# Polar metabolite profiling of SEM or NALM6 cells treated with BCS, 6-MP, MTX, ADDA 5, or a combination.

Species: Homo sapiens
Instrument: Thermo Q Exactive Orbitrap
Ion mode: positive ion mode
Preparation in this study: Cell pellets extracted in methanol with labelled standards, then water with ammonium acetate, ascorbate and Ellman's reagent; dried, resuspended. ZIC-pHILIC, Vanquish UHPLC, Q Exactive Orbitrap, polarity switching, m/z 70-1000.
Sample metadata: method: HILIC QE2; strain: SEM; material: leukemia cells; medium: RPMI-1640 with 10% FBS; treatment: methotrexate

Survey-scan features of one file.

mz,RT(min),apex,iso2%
451.936,4.25,1.5e5,-
147.092,4.25,1.5e5,-
124.051,4.28,1.1e6,-
477.016,4.28,1.3e5,-
816.929,4.30,3.7e5,-
137.059,4.30,2.5e5,-
205.108,4.30,2.3e5,-
474.009,4.30,1.9e5,-
266.023,4.30,1.7e5,-
180.113,4.30,1.7e5,-
261.109,4.30,1.3e5,-
90.055,4.33,2.5e5,-
285.053,4.33,1.6e5,-
150.128,4.33,1.4e5,-
155.045,4.35,2.5e5,-
234.098,4.35,2.5e5,-
218.139,4.35,2.0e5,-
248.114,4.35,1.7e5,-
187.071,4.35,1.7e5,-
220.082,4.35,1.6e5,-
152.093,4.35,1.4e5,-
162.066,4.35,1.3e5,-
841.947,4.37,5.9e5,28
815.935,4.37,5.3e5,-
199.071,4.37,3.0e5,-
88.021,4.37,2.3e5,-
260.076,4.37,1.6e5,-
268.092,4.37,1.6e5,-
211.119,4.40,2.4e5,-
223.119,4.40,2.2e5,-
217.082,4.42,4.3e5,-
286.092,4.42,2.8e5,-
460.203,4.42,1.6e5,-
437.021,4.42,1.3e5,-
151.087,4.45,5.4e5,-
209.103,4.45,4.5e5,-
184.108,4.45,3.8e5,-
196.108,4.45,2.6e5,-
194.092,4.45,2.5e5,-
211.082,4.45,2.3e5,-
141.102,4.45,2.3e5,-
127.061,4.45,2.1e5,-
86.073,4.45,2.0e5,-
169.097,4.45,2.0e5,-
212.114,4.45,2.0e5,-
127.039,4.45,1.8e5,-
239.113,4.45,1.7e5,-
201.098,4.45,1.3e5,-
495.027,4.47,1.4e5,-
227.114,4.49,1.8e5,-
169.061,4.49,1.6e5,-
327.118,4.49,1.6e5,-
267.043,4.49,1.4e5,-
93.021,4.49,1.4e5,-
220.118,4.52,1.6e6,-
259.092,4.52,7.6e5,-
156.065,4.52,5.4e5,-
241.081,4.52,3.6e5,-
244.081,4.52,2.2e5,-
281.099,4.52,2.0e5,-
128.034,4.52,1.6e5,-
124.101,4.54,1.8e5,-
126.087,4.54,1.4e5,-
166.117,4.54,1.3e5,-
115.087,4.57,1.2e6,-
102.066,4.57,8.9e5,-
89.071,4.57,5.8e5,-
101.107,4.57,4.0e5,-
117.102,4.57,3.8e5,-
103.050,4.57,3.5e5,-
185.103,4.57,3.4e5,-
146.092,4.57,3.0e5,-
310.068,4.57,2.8e5,-
89.997,4.57,2.8e5,-
179.027,4.57,2.6e5,-
127.098,4.57,2.6e5,-
198.087,4.57,2.5e5,-
225.098,4.57,2.3e5,-
160.072,4.57,2.1e5,-
174.087,4.57,2.1e5,-
380.167,4.57,2.0e5,-
132.077,4.57,1.9e5,-
133.062,4.57,1.9e5,-
72.044,4.57,1.7e5,-
341.036,4.57,1.6e5,-
173.103,4.57,1.6e5,-
307.049,4.57,1.5e5,-
377.165,4.57,1.5e5,-
139.074,4.59,1.3e6,-
225.069,4.59,5.5e5,-
86.084,4.59,5.2e5,-
419.964,4.59,3.2e5,-
159.113,4.59,2.8e5,-
362.080,4.59,2.3e5,-
241.154,4.59,2.0e5,-
166.061,4.59,1.9e5,-
359.108,4.59,1.6e5,-
163.133,4.59,1.6e5,-
789.617,4.59,1.5e5,-
211.071,4.59,1.3e5,-
